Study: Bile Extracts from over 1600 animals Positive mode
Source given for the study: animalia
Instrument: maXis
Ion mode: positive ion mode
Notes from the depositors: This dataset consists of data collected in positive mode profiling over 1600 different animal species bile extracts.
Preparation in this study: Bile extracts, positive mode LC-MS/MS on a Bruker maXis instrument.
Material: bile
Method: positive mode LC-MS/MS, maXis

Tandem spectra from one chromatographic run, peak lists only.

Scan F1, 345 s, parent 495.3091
(415.323 | 9.0);(397.341 | 8.0);(297.252 | 7.6);(257.221 | 11.9);(255.188 | 7.5);(241.199 | 10.7);(226.047 | 7.4);(215.178 | 24.8);(213.162 | 8.4);(203.178 | 14.6);(201.149 | 9.2);(190.159 | 7.4);(189.146 | 9.4);(187.146 | 8.8);(185.071 | 16.2);(184.073 | 100.0);(175.149 | 15.3);(173.131 | 13.5);(147.115 | 10.4);(107.081 | 10.7);(105.112 | 7.6);(104.101 | 13.0)

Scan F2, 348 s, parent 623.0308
(623.032 | 89.3);(558.017 | 31.8);(541.004 | 12.8);(540.006 | 100.0);(478.988 | 4.4);(477.989 | 38.7);(475.993 | 23.5);(457.978 | 5.7);(455.990 | 18.0);(444.351 | 4.8);(415.974 | 18.4);(413.978 | 10.2);(393.972 | 21.5);(373.967 | 5.3);(351.961 | 7.2);(331.950 | 10.6);(290.925 | 5.2);(289.943 | 7.4);(287.946 | 4.3);(269.935 | 4.8);(204.972 | 4.9)

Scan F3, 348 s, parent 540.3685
(538.254 | 10.2);(504.348 | 25.3);(502.272 | 11.9);(502.240 | 10.4);(441.326 | 13.6);(342.199 | 9.7);(339.270 | 34.4);(321.260 | 15.0);(248.123 | 9.9);(215.180 | 15.4);(201.157 | 14.1);(189.169 | 14.0);(184.074 | 86.9);(175.147 | 14.7);(166.088 | 100.0);(161.131 | 18.6);(148.000 | 22.8);(147.115 | 9.1);(142.936 | 11.3);(121.082 | 14.4);(120.081 | 33.7);(104.103 | 13.0)

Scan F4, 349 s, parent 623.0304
(623.035 | 100.0);(559.021 | 6.2);(558.014 | 30.9);(541.009 | 9.5);(540.004 | 84.4);(477.984 | 33.7);(475.991 | 24.9);(457.975 | 7.4);(455.984 | 21.7);(415.971 | 15.6);(413.976 | 14.6);(393.971 | 25.2);(373.967 | 5.4);(353.959 | 5.4);(351.955 | 8.8);(349.967 | 4.9);(331.955 | 10.0);(331.923 | 5.2);(292.924 | 4.5);(290.929 | 4.9);(289.942 | 7.0);(287.948 | 5.5)

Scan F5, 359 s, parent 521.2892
(486.260 | 8.4);(441.337 | 11.4);(424.334 | 5.6);(423.324 | 19.5);(405.312 | 4.2);(185.076 | 8.1);(184.072 | 100.0);(148.003 | 7.7);(125.000 | 5.9)

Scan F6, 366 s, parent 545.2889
(545.288 | 88.9);(485.272 | 4.7);(142.937 | 100.0);(104.105 | 4.3)

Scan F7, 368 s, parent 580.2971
(580.289 | 7.9);(576.281 | 4.6);(575.292 | 17.0);(559.288 | 12.8);(558.289 | 25.9);(557.280 | 100.0);(541.272 | 4.3);(540.270 | 15.6);(539.267 | 39.1);(539.175 | 5.6);(521.263 | 15.8);(142.939 | 4.1)

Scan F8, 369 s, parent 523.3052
(444.353 | 5.7);(443.345 | 13.0);(443.300 | 5.2);(426.346 | 5.1);(425.339 | 24.4);(423.323 | 4.2);(408.331 | 7.7);(407.328 | 33.3);(352.280 | 5.6);(340.293 | 4.6);(339.286 | 17.8);(185.076 | 4.6);(184.072 | 100.0);(124.999 | 8.4);(104.105 | 14.9)

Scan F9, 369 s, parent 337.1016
(337.099 | 35.8);(294.262 | 59.0);(267.290 | 48.9);(266.277 | 100.0);(265.264 | 41.6);(254.277 | 69.4);(198.084 | 36.8);(139.070 | 62.6);(126.064 | 48.9)

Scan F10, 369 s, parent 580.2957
(580.293 | 10.1);(576.285 | 4.6);(575.302 | 19.8);(575.267 | 8.4);(559.300 | 8.3);(559.250 | 6.3);(558.284 | 40.1);(558.201 | 4.3);(557.281 | 100.0);(541.274 | 7.9);(540.273 | 16.3);(539.275 | 29.1);(539.223 | 10.2);(521.254 | 8.5);(503.239 | 6.0);(367.331 | 6.2);(190.960 | 7.1);(147.125 | 4.5)

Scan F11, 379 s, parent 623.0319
(623.032 | 99.7);(558.017 | 34.1);(541.010 | 14.0);(540.003 | 100.0);(539.917 | 8.3);(477.988 | 44.8);(475.989 | 21.0);(457.988 | 11.3);(455.984 | 20.0);(415.970 | 13.9);(413.979 | 17.0);(395.967 | 5.5);(393.971 | 24.9);(391.982 | 6.1);(365.131 | 6.6);(353.942 | 6.4);(351.955 | 7.3);(331.947 | 10.5);(292.923 | 6.3);(289.941 | 6.9);(247.929 | 5.7);(204.975 | 7.0)

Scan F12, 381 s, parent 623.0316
(623.033 | 89.9);(558.016 | 35.1);(541.006 | 14.8);(540.006 | 100.0);(477.987 | 42.1);(475.996 | 25.5);(457.987 | 6.4);(455.989 | 17.8);(415.968 | 9.0);(413.972 | 15.9);(411.981 | 6.0);(393.971 | 20.6);(352.941 | 7.1);(351.957 | 6.9);(333.949 | 7.5);(331.954 | 12.7);(291.934 | 5.3);(290.925 | 6.0);(289.945 | 7.8);(287.948 | 7.4);(269.938 | 6.8);(125.991 | 5.2)
